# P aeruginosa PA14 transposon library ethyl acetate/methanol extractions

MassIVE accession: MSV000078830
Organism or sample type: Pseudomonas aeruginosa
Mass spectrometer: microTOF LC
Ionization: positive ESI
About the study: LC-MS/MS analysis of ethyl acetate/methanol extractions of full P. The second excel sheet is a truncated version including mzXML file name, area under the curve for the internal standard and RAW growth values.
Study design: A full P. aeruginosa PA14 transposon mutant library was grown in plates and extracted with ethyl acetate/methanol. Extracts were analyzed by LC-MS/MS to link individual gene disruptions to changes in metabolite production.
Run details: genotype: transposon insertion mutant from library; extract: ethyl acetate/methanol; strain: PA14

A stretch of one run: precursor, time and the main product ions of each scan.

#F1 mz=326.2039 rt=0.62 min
mz,intensity
70.064,104
86.092,82
98.055,84
130.001,61
136.066,70
146.027,139
156.080,66
165.032,59
183.150,157
185.148,77
195.123,68
211.136,79
213.122,999
215.133,82
228.079,70
229.130,75
274.109,59
283.048,93

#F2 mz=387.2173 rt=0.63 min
mz,intensity
86.092,233
101.070,131
120.081,144
129.101,96
130.049,137
159.117,93
173.128,639
174.129,198
180.109,99
187.107,999
188.116,160
215.144,105
244.160,83
259.092,89
277.114,99
324.102,105
335.084,105
340.379,99

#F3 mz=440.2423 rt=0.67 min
mz,intensity
115.087,74
116.067,89
130.049,117
147.072,124
169.132,261
183.150,109
197.126,165
227.101,106
230.114,589
244.128,999
247.116,67
249.144,67
262.189,70
270.155,67
288.129,65
317.049,72
343.194,67
370.155,89

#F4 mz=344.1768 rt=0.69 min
mz,intensity
70.065,92
72.078,234
84.042,291
96.077,69
102.051,188
116.070,999
155.115,76
156.092,80
181.094,78
182.099,156
186.103,71
199.105,126
201.125,653
202.124,202
227.102,539
228.108,105
230.114,108
341.237,85

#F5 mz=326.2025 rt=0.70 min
mz,intensity
70.063,161
116.071,318
117.082,120
123.082,109
127.088,97
141.055,138
173.087,146
180.066,146
183.148,307
194.074,109
195.109,120
197.122,195
213.123,999
214.118,131
216.060,105
221.068,101
310.186,135
321.045,146

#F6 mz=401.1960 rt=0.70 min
mz,intensity
70.062,178
112.068,74
127.088,157
148.067,111
155.080,349
156.084,186
169.129,161
173.094,198
178.079,83
188.080,114
194.091,76
195.069,70
205.081,111
221.106,66
284.123,89
302.133,999
303.132,167
304.137,74

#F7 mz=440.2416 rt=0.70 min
mz,intensity
86.094,61
130.050,52
146.065,45
147.076,286
169.131,133
176.077,50
197.132,100
203.100,95
211.115,47
212.109,47
213.094,45
226.119,44
230.114,256
244.128,999
284.053,46
343.171,50
426.225,44
438.725,44

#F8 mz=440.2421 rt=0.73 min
mz,intensity
136.076,72
147.078,326
156.068,53
169.130,60
184.109,54
185.170,79
203.100,61
207.108,79
209.085,84
213.087,53
227.101,84
230.110,184
231.102,60
244.127,999
245.127,65
297.190,61
305.077,75
318.116,56

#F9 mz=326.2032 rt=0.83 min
mz,intensity
70.064,98
86.086,64
104.052,69
116.070,229
146.019,82
158.009,66
165.106,82
177.119,71
183.141,64
185.027,62
213.123,999
214.126,114
237.050,69
247.046,75
269.045,114
285.980,98
307.084,66
316.085,71

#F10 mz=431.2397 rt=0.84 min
mz,intensity
86.096,113
87.100,80
152.104,80
169.135,71
185.079,65
187.148,111
188.070,126
211.108,63
215.140,78
217.117,999
218.118,101
230.105,57
244.119,57
260.191,63
284.075,63
302.156,76
314.127,71
335.142,84

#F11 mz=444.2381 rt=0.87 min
mz,intensity
70.059,134
102.059,115
140.075,146
147.075,121
173.126,125
185.091,240
185.160,261
212.096,179
213.087,434
215.140,601
230.113,999
231.112,185
244.127,289
251.312,128
287.988,115
316.187,137
376.052,125
415.061,167

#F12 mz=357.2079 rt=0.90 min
mz,intensity
84.034,79
84.081,60
130.053,260
147.076,602
148.059,85
167.159,53
183.147,73
185.166,51
194.109,88
195.069,62
201.016,71
211.136,92
226.109,64
227.098,90
228.098,51
244.128,999
260.046,55
288.941,53

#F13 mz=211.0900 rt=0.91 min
mz,intensity
98.055,87
138.966,56
139.056,62
141.934,72
142.056,85
154.072,69
167.061,69
168.066,239
169.068,95
179.989,64
181.077,157
183.099,211
184.100,69
196.063,216
197.070,290
198.072,62
209.094,72
211.086,999

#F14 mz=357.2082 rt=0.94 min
mz,intensity
70.067,226
86.094,136
109.079,84
116.057,80
147.073,619
148.071,72
152.057,76
155.018,84
179.075,76
183.150,92
198.135,107
206.054,76
214.110,86
223.119,95
227.101,247
230.066,76
244.128,999
245.126,220

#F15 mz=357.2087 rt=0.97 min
mz,intensity
70.061,130
84.046,73
86.092,135
98.061,101
130.050,218
147.078,325
148.078,76
169.121,60
183.150,125
185.160,153
198.124,84
211.071,57
216.101,77
227.103,181
228.098,54
230.879,57
244.128,999
245.120,104

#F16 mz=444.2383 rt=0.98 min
mz,intensity
84.040,255
140.066,523
167.083,157
169.135,194
181.094,154
182.039,104
184.111,603
185.089,258
197.140,128
202.111,109
212.103,218
213.087,287
214.100,141
215.140,999
216.139,130
230.113,933
237.129,101
244.126,154

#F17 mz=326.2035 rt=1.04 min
mz,intensity
70.062,135
84.081,64
85.025,51
86.098,115
126.048,71
146.034,66
157.993,80
165.024,88
185.087,86
185.165,51
211.154,57
213.123,999
215.034,66
215.118,62
224.101,46
229.148,115
280.039,62
321.193,53

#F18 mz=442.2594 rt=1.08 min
mz,intensity
70.053,83
86.098,71
140.070,344
157.101,68
167.077,205
177.034,73
184.108,100
211.145,85
212.109,95
213.091,225
214.078,107
215.142,125
229.109,98
230.113,999
244.135,132
264.143,112
331.150,76
344.103,71

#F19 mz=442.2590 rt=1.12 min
mz,intensity
72.074,59
86.096,267
133.063,110
140.061,61
147.074,63
165.048,63
174.128,59
184.111,70
185.161,78
207.080,70
212.096,93
213.088,237
213.161,80
230.112,999
231.112,99
244.123,165
272.022,61
318.014,85

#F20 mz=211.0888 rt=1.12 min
mz,intensity
84.954,66
111.078,78
138.125,155
154.067,98
168.067,999
169.072,109
183.091,530
184.094,130
193.133,58
194.962,55
196.062,334
197.067,92
201.079,55
211.086,662

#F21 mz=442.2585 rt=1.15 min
mz,intensity
70.057,43
86.092,99
128.103,41
133.063,41
183.158,48
185.165,67
202.120,38
212.100,41
213.080,196
224.139,54
230.114,999
231.114,202
232.013,55
244.059,55
244.128,45
267.093,48
351.067,40
399.050,45

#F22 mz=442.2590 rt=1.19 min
mz,intensity
72.076,63
86.094,97
97.079,49
116.071,62
133.061,148
147.075,161
169.101,60
185.166,96
211.135,54
213.091,196
227.102,60
229.147,99
230.113,999
231.116,104
233.063,57
244.133,101
249.134,54
295.073,55

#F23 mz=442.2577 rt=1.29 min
mz,intensity
70.063,83
71.063,42
86.095,81
133.056,40
155.042,40
156.100,44
169.132,64
185.079,38
185.165,174
186.175,39
188.071,68
212.100,55
213.087,105
227.109,63
230.112,999
231.113,94
244.131,81
247.096,41

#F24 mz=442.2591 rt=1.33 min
mz,intensity
86.097,61
87.053,34
173.129,45
181.068,33
185.162,63
186.173,28
201.125,30
208.772,27
213.086,288
214.101,28
230.113,999
231.116,76
244.124,195
271.067,30
275.154,28
311.057,29
328.142,28
331.186,30

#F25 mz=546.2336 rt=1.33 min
mz,intensity
145.096,103
147.122,116
157.092,200
185.088,410
186.103,141
187.108,106
189.080,88
200.114,97
213.085,153
215.135,157
230.111,160
235.092,276
243.124,116
316.187,97
328.650,94
331.163,97
332.146,999
333.155,238

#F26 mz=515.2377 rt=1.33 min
mz,intensity
72.087,77
84.046,67
127.088,82
153.096,75
155.083,288
169.105,85
179.126,62
185.165,82
186.122,180
206.063,77
212.147,75
244.155,67
249.134,95
302.134,999
303.136,170
316.164,98
394.088,77
469.127,67

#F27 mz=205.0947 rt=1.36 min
mz,intensity
91.051,150
115.055,317
116.059,77
117.058,297
118.065,999
119.066,117
128.046,53
130.065,191
132.076,138
142.064,255
143.072,459
144.081,383
145.081,130
146.060,692
159.093,108
170.061,315
171.060,58
188.069,81

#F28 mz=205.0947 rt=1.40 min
mz,intensity
91.051,157
115.054,363
117.059,195
118.064,999
119.065,33
130.063,225
131.071,54
132.079,186
142.063,269
143.072,532
144.080,341
145.077,36
146.059,617
147.057,108
159.089,129
170.059,146
171.055,38
188.065,58

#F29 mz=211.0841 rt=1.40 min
mz,intensity
120.081,54
138.125,49
141.055,67
144.030,62
154.069,51
159.978,53
168.068,999
168.150,49
169.073,76
170.922,56
173.087,49
182.090,91
183.091,306
193.072,47
196.064,424
197.069,158
198.069,63
211.087,814

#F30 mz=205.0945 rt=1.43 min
mz,intensity
91.051,126
115.053,262
116.061,88
117.054,141
118.064,622
119.074,59
130.066,71
132.081,177
142.065,228
143.072,459
144.082,423
146.060,999
147.061,138
159.089,59
160.088,43
170.061,186
171.064,41
188.068,137

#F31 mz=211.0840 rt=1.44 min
mz,intensity
84.960,187
116.050,80
141.055,74
142.984,107
144.069,74
155.058,66
167.061,88
168.066,927
169.070,369
179.067,63
181.077,140
182.082,83
183.092,848
184.091,88
193.072,110
196.061,685
197.072,294
211.086,999

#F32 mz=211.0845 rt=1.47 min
mz,intensity
71.068,50
84.960,48
154.068,60
166.065,53
167.053,63
168.068,942
169.077,84
176.018,47
182.086,52
183.088,450
184.095,216
189.045,50
193.080,86
196.064,523
197.069,232
198.072,47
209.085,50
211.087,999

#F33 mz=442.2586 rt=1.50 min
mz,intensity
70.063,101
86.094,76
133.057,47
144.023,26
147.079,25
163.203,26
184.100,26
185.087,24
185.163,112
213.090,174
214.091,47
227.101,40
230.114,999
231.116,196
231.216,23
234.067,34
244.131,109
381.971,26

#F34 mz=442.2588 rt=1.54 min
mz,intensity
70.062,84
86.095,128
133.061,56
147.071,56
164.067,31
167.077,27
173.126,47
174.128,21
185.165,105
213.088,184
214.097,34
227.098,32
230.113,999
231.116,83
233.073,70
244.128,106
268.815,27
329.174,31

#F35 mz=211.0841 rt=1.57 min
mz,intensity
92.047,24
106.959,33
154.071,27
155.058,27
166.057,27
167.065,28
168.066,999
169.072,127
179.049,26
181.078,81
182.085,54
183.089,310
184.094,153
192.080,27
196.064,295
197.066,92
198.072,35
211.087,968

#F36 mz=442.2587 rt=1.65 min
mz,intensity
70.063,77
86.095,95
130.044,39
133.059,34
147.075,164
167.077,55
170.131,36
173.126,105
185.099,44
185.166,88
213.090,226
214.166,33
215.091,39
230.113,999
231.109,74
233.070,255
234.069,46
244.128,309

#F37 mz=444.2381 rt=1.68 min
mz,intensity
70.062,138
86.092,150
130.049,114
147.074,306
167.085,52
173.124,145
185.160,94
186.164,76
197.131,112
213.083,252
227.105,119
230.113,515
233.069,466
234.067,61
244.129,999
245.131,125
317.083,51
381.162,54

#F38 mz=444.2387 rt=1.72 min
mz,intensity
70.068,33
86.095,98
117.076,31
128.107,31
130.049,102
147.075,359
173.126,170
174.128,39
185.167,33
201.122,47
213.081,47
215.128,33
227.105,56
230.110,142
231.117,46
233.066,212
244.130,999
245.133,77

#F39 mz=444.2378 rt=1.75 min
mz,intensity
70.067,57
84.046,35
86.095,70
130.049,74
147.075,447
169.133,26
173.126,372
174.128,30
197.126,47
211.136,27
213.094,63
227.105,118
230.110,63
231.118,30
233.073,28
244.130,999
245.131,100
405.147,25

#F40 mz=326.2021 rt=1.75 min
mz,intensity
70.061,80
86.096,91
87.090,44
98.055,152
116.074,100
124.110,56
182.099,56
199.105,52
208.109,52
209.011,45
210.155,50
213.124,999
214.121,133
237.090,45
241.131,50
259.081,47
303.142,58
311.096,45

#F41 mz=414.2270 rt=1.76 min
mz,intensity
70.067,65
72.082,86
101.063,99
116.075,74
130.048,108
143.113,81
147.078,264
171.064,63
203.095,90
213.118,363
227.106,180
228.098,90
237.099,65
244.131,999
245.128,250
261.148,65
277.118,72
291.036,92

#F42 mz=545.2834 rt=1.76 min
mz,intensity
171.105,199
186.083,120
195.075,148
199.109,109
202.115,261
203.099,102
213.086,142
215.138,999
216.139,202
230.116,758
244.122,117
296.131,93
303.165,117
312.796,95
316.185,301
331.162,126
332.155,97
415.178,106

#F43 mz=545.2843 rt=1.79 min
mz,intensity
119.084,167
153.103,84
171.111,71
185.088,74
195.077,203
199.107,66
213.089,140
215.137,919
216.145,141
230.114,999
231.116,183
287.133,65
298.174,108
314.135,66
316.187,315
331.163,215
332.156,62
408.224,71

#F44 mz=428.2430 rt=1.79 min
mz,intensity
70.064,31
84.040,31
86.094,105
115.084,36
130.048,32
147.076,420
157.129,89
183.150,63
198.126,40
211.128,31
217.113,60
218.121,32
225.095,39
227.103,79
231.141,33
244.131,999
245.136,143
263.067,33

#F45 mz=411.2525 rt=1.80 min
mz,intensity
84.081,50
86.092,57
115.091,52
116.071,107
126.063,53
130.051,84
147.077,175
171.147,159
172.161,47
199.117,50
213.122,999
214.132,63
227.103,79
244.131,310
263.957,52
270.983,47
341.143,49
358.886,49

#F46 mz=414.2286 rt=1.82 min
mz,intensity
70.062,52
86.093,58
116.070,89
130.049,102
143.115,98
147.074,301
213.124,273
214.124,38
226.122,31
227.106,121
228.104,24
244.129,999
245.130,118

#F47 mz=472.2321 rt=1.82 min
mz,intensity
70.062,200
102.054,195
169.094,179
180.111,543
181.097,999
183.113,213
199.108,274
208.107,754
209.092,290
211.106,234
227.093,184
229.119,341
247.132,152
337.152,210
344.180,229
355.161,304
454.232,469
455.228,170

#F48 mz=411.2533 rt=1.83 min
mz,intensity
70.062,68
71.068,27
86.095,60
116.070,102
130.048,123
136.078,37
143.118,95
147.076,606
169.135,26
171.144,80
213.122,878
214.126,91
227.106,184
241.032,29
244.130,999
245.134,58
283.131,29
300.154,32

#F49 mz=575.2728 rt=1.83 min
mz,intensity
120.079,146
195.112,175
198.119,93
199.085,104
200.105,96
217.131,615
218.138,175
226.120,382
234.110,185
244.129,350
245.132,337
246.131,87
305.163,90
314.136,82
331.158,400
332.157,90
428.213,999
429.212,154

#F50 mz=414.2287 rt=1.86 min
mz,intensity
70.062,119
86.092,42
116.071,83
130.048,138
143.116,128
147.076,231
158.041,20
171.149,25
213.123,294
214.124,42
215.130,25
227.103,59
244.129,999
245.132,85

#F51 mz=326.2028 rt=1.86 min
mz,intensity
70.059,229
86.092,78
114.088,131
116.071,112
124.032,76
136.073,125
146.026,184
172.041,125
177.093,67
181.086,96
183.148,208
185.165,127
190.029,127
213.121,999
214.126,149
215.136,80
229.158,121
236.100,72

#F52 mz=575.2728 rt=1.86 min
mz,intensity
101.070,117
120.078,190
121.082,117
198.121,91
201.129,133
216.103,130
217.131,537
218.135,225
226.116,403
227.122,86
234.112,115
245.126,536
246.130,97
314.137,179
323.166,137
331.161,668
428.215,999
429.218,139

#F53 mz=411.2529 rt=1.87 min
mz,intensity
70.062,63
72.080,36
116.068,37
147.077,39
171.149,147
197.132,57
213.124,999
214.128,132
227.104,42
229.156,36
244.125,110
251.090,21
317.106,20

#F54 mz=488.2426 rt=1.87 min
mz,intensity
70.061,173
120.081,321
129.065,89
147.073,274
182.043,274
217.133,841
218.133,76
226.123,120
227.104,237
229.154,701
230.153,83
244.129,999
245.124,226
246.044,75
263.069,78
324.153,102
341.184,648
342.189,97

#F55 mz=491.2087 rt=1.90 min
mz,intensity
70.061,87
136.044,87
147.079,72
164.033,117
171.075,309
176.035,66
181.067,79
182.045,626
183.048,127
199.076,79
217.132,200
229.153,999
230.155,99
244.131,312
245.129,118
246.041,97
263.073,159
341.184,243

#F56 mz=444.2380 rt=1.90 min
mz,intensity
86.092,91
115.091,25
130.051,55
147.073,195
173.127,188
174.129,43
201.121,51
212.106,24
215.137,26
227.101,46
228.108,25
230.112,25
231.097,40
244.129,999
245.121,110
261.127,25
349.207,24
396.183,28

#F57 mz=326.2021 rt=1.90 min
mz,intensity
70.063,89
82.042,35
86.112,37
116.070,167
118.071,42
132.095,42
169.102,42
172.039,57
183.150,164
185.159,75
191.040,40
208.109,39
211.136,53
212.100,37
213.124,999
214.121,120
215.139,111
229.156,85

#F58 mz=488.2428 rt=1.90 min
mz,intensity
98.062,79
120.079,379
147.073,145
171.075,138
181.065,87
182.044,370
199.076,129
215.140,110
217.134,669
221.062,86
229.154,999
244.132,639
245.130,318
246.035,93
263.069,82
312.187,83
341.183,447
342.183,91

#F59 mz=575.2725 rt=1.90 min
mz,intensity
70.064,88
167.118,76
201.125,91
216.096,119
217.130,969
218.139,110
226.116,134
227.110,127
234.109,85
244.131,137
245.129,361
275.154,93
323.176,100
331.160,579
332.156,128
342.179,97
428.212,999
429.214,103

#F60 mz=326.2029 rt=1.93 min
mz,intensity
86.093,49
98.062,58
116.072,248
129.101,38
132.080,44
146.025,68
181.104,39
183.148,216
185.171,80
190.033,53
195.105,41
196.113,52
201.071,44
213.123,999
214.129,128
215.144,57
229.149,227
241.141,43

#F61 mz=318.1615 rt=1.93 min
mz,intensity
70.062,93
86.092,130
120.076,141
125.075,106
129.104,86
146.057,97
147.112,108
153.102,236
173.126,199
199.136,121
217.130,256
226.156,154
227.120,439
244.165,139
255.112,227
283.135,101
300.170,999
301.170,225

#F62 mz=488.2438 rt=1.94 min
mz,intensity
116.069,87
120.080,246
147.077,456
158.049,81
195.114,95
197.141,70
217.132,464
218.141,159
225.124,85
227.105,129
229.153,346
244.129,999
245.128,384
261.127,89
341.178,539
342.174,76
454.064,78
454.308,100

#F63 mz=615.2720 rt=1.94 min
mz,intensity
70.061,36
129.102,84
150.057,101
181.092,33
195.111,51
209.091,138
222.122,55
240.136,114
247.111,999
248.114,140
249.110,35
286.142,56
333.148,42
351.168,137
358.141,39
369.176,183
370.184,31
466.228,45

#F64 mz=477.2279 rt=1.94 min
mz,intensity
70.062,110
120.079,85
136.073,73
150.053,236
151.059,431
157.097,397
167.077,66
168.065,363
185.087,95
188.035,71
214.055,512
217.104,95
229.154,999
230.158,167
237.113,81
249.090,223
263.067,69
297.116,105

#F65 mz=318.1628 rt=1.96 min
mz,intensity
70.061,153
84.079,207
120.080,193
125.070,73
130.068,102
147.110,69
153.102,176
160.077,68
181.096,243
203.116,163
217.131,155
226.152,86
227.119,536
228.117,101
244.165,300
255.111,133
300.170,999
301.168,221

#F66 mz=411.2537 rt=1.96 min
mz,intensity
116.072,101
171.148,100
197.117,22
199.146,34
213.123,999
214.128,121

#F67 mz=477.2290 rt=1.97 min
mz,intensity
69.030,69
70.058,92
124.040,143
140.070,66
150.053,342
151.062,226
157.096,484
167.082,69
168.061,102
210.118,70
214.056,210
229.154,999
237.121,133
247.125,82
249.089,355
250.091,73
263.063,80
369.214,73

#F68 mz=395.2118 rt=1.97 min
mz,intensity
86.094,96
110.070,420
130.044,142
155.093,781
156.101,96
166.065,97
168.092,99
211.141,119
217.117,954
221.109,161
238.119,94
248.116,122
249.099,545
252.142,90
266.124,999
314.176,130
345.168,134
363.183,137

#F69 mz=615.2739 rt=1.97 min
mz,intensity
129.099,135
150.058,141
181.095,140
209.092,123
217.110,90
222.126,131
229.152,185
241.076,103
244.133,126
247.111,999
248.112,95
259.108,106
286.150,93
340.133,111
351.169,98
368.155,151
369.168,128
386.179,91

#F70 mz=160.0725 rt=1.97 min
mz,intensity
77.037,23
81.070,17
91.053,47
94.063,24
101.038,33
103.053,50
105.065,21
115.046,16
117.056,131
118.061,41
130.066,41
132.079,29
133.086,26
142.066,22
144.036,16
158.074,22
160.075,999

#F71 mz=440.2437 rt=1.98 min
mz,intensity
86.092,174
125.070,124
167.081,159
171.072,220
181.094,195
183.148,314
184.104,124
195.073,274
196.061,354
211.142,463
212.102,999
229.154,396
230.113,256
255.113,119
300.185,121
310.149,128
327.167,151
328.172,142

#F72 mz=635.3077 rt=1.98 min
mz,intensity
102.053,174
120.079,155
181.097,256
227.111,183
244.162,999
245.094,591
255.109,269
282.160,221
284.105,171
298.140,209
327.208,190
328.165,502
341.185,357
391.224,376
392.160,569
393.159,247
571.322,329
572.328,332

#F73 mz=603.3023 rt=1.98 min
mz,intensity
70.062,59
129.101,36
136.071,63
169.127,45
197.128,131
213.123,46
227.108,124
231.095,43
233.130,75
244.130,999
245.132,100
261.132,110
361.196,57
407.193,157
441.231,50
489.223,70
504.250,40
505.259,43

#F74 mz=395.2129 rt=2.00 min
mz,intensity
70.063,85
110.072,999
111.073,93
130.054,103
155.091,872
181.098,115
217.118,619
218.121,109
221.099,111
248.116,213
249.099,601
250.102,90
266.124,809
301.147,107
314.168,111
322.179,157
345.170,110
363.179,150
